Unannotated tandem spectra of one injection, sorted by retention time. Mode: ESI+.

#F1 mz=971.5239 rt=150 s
15-100%: 971.5235
0-15%: 818.4534; 817.4515; 728.4056; 623.3466; 574.3317; 380.2283; 349.1841; 252.1331; 155.0803

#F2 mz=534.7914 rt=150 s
15-100%: 477.2788; 380.2270; 283.1750; 252.1329; 244.1279; 195.1118; 155.0805; 127.0857; 126.0540; 70.0644

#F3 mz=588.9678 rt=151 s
15-100%: 380.2260; 283.1749; 261.1543; 252.1325; 226.1172; 155.0805; 129.1013; 127.0857; 126.0539; 70.0644

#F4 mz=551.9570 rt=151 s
15-100%: 380.2259; 283.1751; 252.1330; 195.1119; 186.1228; 155.0806; 129.1013; 127.0857; 126.0544; 70.0644

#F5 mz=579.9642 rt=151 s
15-100%: 380.2253; 283.1755; 226.1174; 195.1116; 155.0805; 129.1011; 127.0858; 126.0539; 70.0643
0-15%: 252.1332

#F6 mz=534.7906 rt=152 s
15-100%: 477.2780; 380.2263; 283.1746; 252.1324; 244.1275; 195.1115; 155.0803; 127.0854; 126.0538; 70.0643

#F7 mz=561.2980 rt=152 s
15-100%: 408.2286; 407.2253; 349.1844; 310.1739; 252.1324; 213.1219; 195.1116; 155.0802; 127.0855; 126.0538

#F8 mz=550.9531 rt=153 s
15-100%: 380.2253; 283.1747; 244.1276; 226.1171; 186.1227; 155.0802; 129.1012; 127.0854; 126.0538; 70.0644

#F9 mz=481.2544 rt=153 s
15-100%: 381.2292; 380.2262; 283.1743; 252.1324; 244.1276; 186.1224; 155.0802; 129.1011; 127.0855; 70.0642

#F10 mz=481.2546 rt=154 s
15-100%: 380.2265; 283.1748; 252.1325; 244.1281; 186.1225; 157.0959; 155.0804; 129.1012; 127.0856; 70.0645

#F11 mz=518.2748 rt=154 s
15-100%: 380.2267; 283.1747; 283.1386; 244.1279; 226.1172; 186.1226; 155.0806; 147.0753; 129.1012; 70.0643

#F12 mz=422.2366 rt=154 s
15-100%: 398.2368; 380.2259; 283.1744; 195.1110; 186.1223; 155.0804; 129.1009; 127.0857; 126.0537; 70.0643

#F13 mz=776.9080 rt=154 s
15-100%: 776.9075; 380.2277; 244.1278; 226.1171; 129.1014
0-15%: 623.3453; 477.2774; 283.1743; 283.1383; 147.0752

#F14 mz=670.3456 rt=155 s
15-100%: 623.3455; 588.9610; 588.6258; 556.9439; 556.6104; 556.2758; 380.2260; 283.1743; 244.1277; 110.0703

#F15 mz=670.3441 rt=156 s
15-100%: 527.2794; 384.1497; 327.1290; 309.1177; 283.1755; 245.1122; 244.1277; 155.0806; 129.1017; 110.0702

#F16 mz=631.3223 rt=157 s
15-100%: 624.3492; 623.3467; 526.2950; 504.2433; 496.2601; 380.2274; 283.1752; 244.1282; 129.1016; 70.0643

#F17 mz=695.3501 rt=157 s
15-100%: 623.3461; 477.2790; 380.2273; 283.1759; 252.1330; 244.1281; 155.0807; 127.0857; 126.0541; 70.0644

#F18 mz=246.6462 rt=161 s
15-100%: 232.1366; 197.1002; 175.1161; 158.0901; 140.0796; 120.0788; 115.0845; 112.0850; 86.0947; 70.0637

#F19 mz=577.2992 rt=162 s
15-100%: 500.7651; 500.2634; 451.7381; 403.2129; 252.1304; 155.0790; 127.0845
0-15%: 403.7144; 195.1098; 126.0530

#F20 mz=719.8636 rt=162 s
15-100%: 623.3403; 599.3154; 598.8133; 380.2229; 283.1359; 244.1252; 243.1054; 226.1152; 155.0790; 132.0745

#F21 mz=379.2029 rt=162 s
15-100%: 379.2027; 232.1366; 197.1009; 140.0785; 120.0786
0-15%: 305.1572; 158.0893; 155.0794; 112.0852; 70.0634

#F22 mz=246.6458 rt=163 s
15-100%: 232.1361; 197.1003; 158.0900; 140.0793; 120.0788; 115.0842; 112.0847; 95.0578; 86.0948; 70.0639

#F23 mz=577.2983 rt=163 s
15-100%: 500.7645; 500.2628; 451.7371; 403.2119; 252.1299; 155.0787; 127.0844; 126.0529; 70.0637
0-15%: 195.1098

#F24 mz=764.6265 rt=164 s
15-100%: 380.2221; 283.1718; 252.1306; 244.1252; 226.1152; 195.1092; 155.0789; 127.0841; 126.0529; 70.0640

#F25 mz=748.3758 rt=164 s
15-100%: 380.2212; 283.1354; 252.1300; 244.1250; 226.1149; 195.1102; 155.0788; 127.0843; 126.0526; 70.0636

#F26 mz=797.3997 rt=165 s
15-100%: 740.7139; 740.3781; 740.0430; 623.3452; 525.2375; 380.2271; 354.1760; 283.1391; 244.1281; 226.1178

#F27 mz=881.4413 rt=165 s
15-100%: 881.4403; 864.4266; 863.4313; 697.3666; 696.3624; 476.2490; 448.2532; 363.1644; 266.1123; 244.1273

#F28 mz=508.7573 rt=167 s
15-100%: 283.1742; 283.1396; 244.1269; 226.1173; 213.1216; 169.0963; 155.0805; 141.1014; 127.0857; 70.0646

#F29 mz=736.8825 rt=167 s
15-100%: 380.2263; 252.1327; 244.1277; 226.1172; 195.1115; 155.0804; 129.1008; 127.0855; 126.0538; 70.0642

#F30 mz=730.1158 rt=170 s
15-100%: 380.2237; 283.1727; 283.1363; 252.1305; 244.1260; 226.1156; 155.0793; 127.0845; 126.0529; 70.0638

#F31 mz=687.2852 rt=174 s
15-100%: 411.1430; 279.0923; 277.1498; 249.1551; 248.0834; 226.1144; 136.0731; 133.0579
0-15%: 251.0984; 250.1585

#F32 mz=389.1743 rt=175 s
15-100%: 249.1185; 231.1114; 203.0986; 170.0560; 159.0880; 156.0781; 132.0778; 130.0623; 120.0784; 116.0676

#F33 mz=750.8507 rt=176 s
15-100%: 354.1718; 283.1351; 266.1089; 226.1149; 155.0782; 127.0842; 126.0520; 115.0845; 101.0687; 70.0632

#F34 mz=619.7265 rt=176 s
15-100%: 294.1425; 283.1381; 226.1170; 226.0808; 198.1224; 169.0958; 141.1014; 115.0856; 84.0434; 70.0644

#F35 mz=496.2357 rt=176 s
15-100%: 320.1216; 295.1631; 202.0806; 185.0548; 157.0591; 136.0747; 115.0485
0-15%: 174.0863; 167.0442; 137.0773

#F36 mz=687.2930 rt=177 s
15-100%: 354.1750; 283.1380; 226.1171; 213.1225; 169.0960; 157.0965; 155.0803; 127.0856; 115.0857; 70.0641

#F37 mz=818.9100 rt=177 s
15-100%: 786.4095; 626.9911; 626.6558; 354.1741; 297.1534; 283.1375; 226.1174; 155.0804; 127.0855; 70.0643

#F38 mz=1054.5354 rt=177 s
15-100%: 1054.5371; 939.9845; 939.4802; 626.9911; 354.1738; 297.1529; 244.1279; 226.1162; 155.0806; 127.0855

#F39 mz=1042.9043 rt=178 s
15-100%: 1042.9032; 451.2810; 155.0863; 127.0902
0-15%: 991.5440; 915.5217; 915.0209; 354.1886; 252.1424; 226.1261

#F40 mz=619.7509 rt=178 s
15-100%: 540.0234; 354.1899; 283.1493; 226.1265; 169.1024; 155.0862; 141.1070; 115.0901; 84.0468; 70.0672

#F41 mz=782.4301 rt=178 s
15-100%: 610.6835; 610.3489; 451.2785; 354.1888; 297.1650; 226.1260; 155.0864; 127.0902; 115.0902; 70.0671

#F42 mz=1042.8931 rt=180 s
15-100%: 1042.8925; 451.2757; 155.0847; 127.0893
0-15%: 991.5333; 915.5096; 915.0102; 354.1859; 252.1396; 226.1231

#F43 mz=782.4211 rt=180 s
15-100%: 610.3431; 451.2746; 354.1859; 297.1617; 226.1238; 213.1277; 155.0848; 127.0890; 115.0887; 70.0663

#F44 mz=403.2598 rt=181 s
15-100%: 201.1258; 173.1305; 86.0972
0-15%: 203.1416; 199.1829; 174.1338; 128.1083; 87.1004

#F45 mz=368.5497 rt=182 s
15-100%: 232.1438; 129.1038; 120.0820; 86.0973
0-15%: 233.1670; 199.1102; 186.1241; 175.1211; 121.0857; 103.0557

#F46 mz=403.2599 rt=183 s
15-100%: 201.1260; 173.1306; 86.0972
0-15%: 203.1415; 199.1827; 174.1339; 128.1081; 87.1002; 87.0561

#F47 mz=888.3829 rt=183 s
15-100%: 888.3867; 886.4113; 641.2996; 478.2350; 411.1557; 366.1519; 365.1500; 202.0848; 136.0773
0-15%: 248.0908

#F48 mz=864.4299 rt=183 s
15-100%: 864.4285; 696.3746; 533.2778; 477.2594; 476.2557; 448.2602; 389.1827; 363.1710; 335.1756; 266.1173

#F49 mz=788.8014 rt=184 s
15-100%: 739.8101; 661.3216; 548.2365; 433.2095; 304.1650; 226.1212; 213.1257; 175.1209; 173.0575; 155.0833

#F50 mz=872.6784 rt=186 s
15-100%: 495.2597; 451.2350; 354.1811; 297.1586; 283.1427; 270.1475; 226.1211; 213.1258; 155.0833; 127.0881

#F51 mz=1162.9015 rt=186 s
15-100%: 946.4912; 945.4859; 496.2648; 495.2608; 451.2348; 354.1822; 270.1481; 226.1216; 213.1257; 155.0835

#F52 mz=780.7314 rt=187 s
15-100%: 495.2597; 451.2364; 297.1585; 283.1422; 270.1479; 226.1208; 213.1252; 203.1051; 155.0836; 127.0879

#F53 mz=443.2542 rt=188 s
15-100%: 229.1570; 187.1096; 70.0656
0-15%: 230.1598; 188.1133; 183.1513; 169.0975; 142.0874; 127.0877; 72.0811

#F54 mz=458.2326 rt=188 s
15-100%: 249.1615; 136.0768
0-15%: 295.1673; 277.1571; 250.1655; 182.0833; 165.0558; 137.0805; 119.0505; 86.0970

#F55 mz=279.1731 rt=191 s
15-100%: 120.0818; 86.0969
0-15%: 166.0872; 121.0847; 103.0551; 93.0705

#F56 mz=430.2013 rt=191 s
15-100%: 267.1360; 237.1258; 192.1039; 166.0878; 136.0769
0-15%: 202.0888; 193.1066; 187.1469; 137.0801; 120.0821

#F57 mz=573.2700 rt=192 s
15-100%: 573.2691; 229.1569
0-15%: 516.2500; 470.2394; 405.2130; 245.0777; 230.1598; 227.0670; 215.1413; 129.1036

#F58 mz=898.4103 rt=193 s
15-100%: 898.4089; 808.3906; 792.3321; 661.3214; 548.2368; 433.2083; 213.1621; 185.1671; 175.1209; 86.0974

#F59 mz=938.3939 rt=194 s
15-100%: 938.3927; 889.9040; 889.4037; 808.3906; 661.3210; 548.2358; 433.2083; 304.1650; 213.1622; 185.1668

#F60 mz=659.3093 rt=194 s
15-100%: 365.1490; 202.0844; 136.0768
0-15%: 366.1516; 337.1544; 320.1276; 249.1626; 203.0874; 185.0577; 174.0888

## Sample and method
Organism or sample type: Homo sapiens
Acquired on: maXis
Sample: material: saliva; time: time point 5; extract: methanol
Data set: SEED - Saliva Metabolomics
Tags: SEED, Saliva
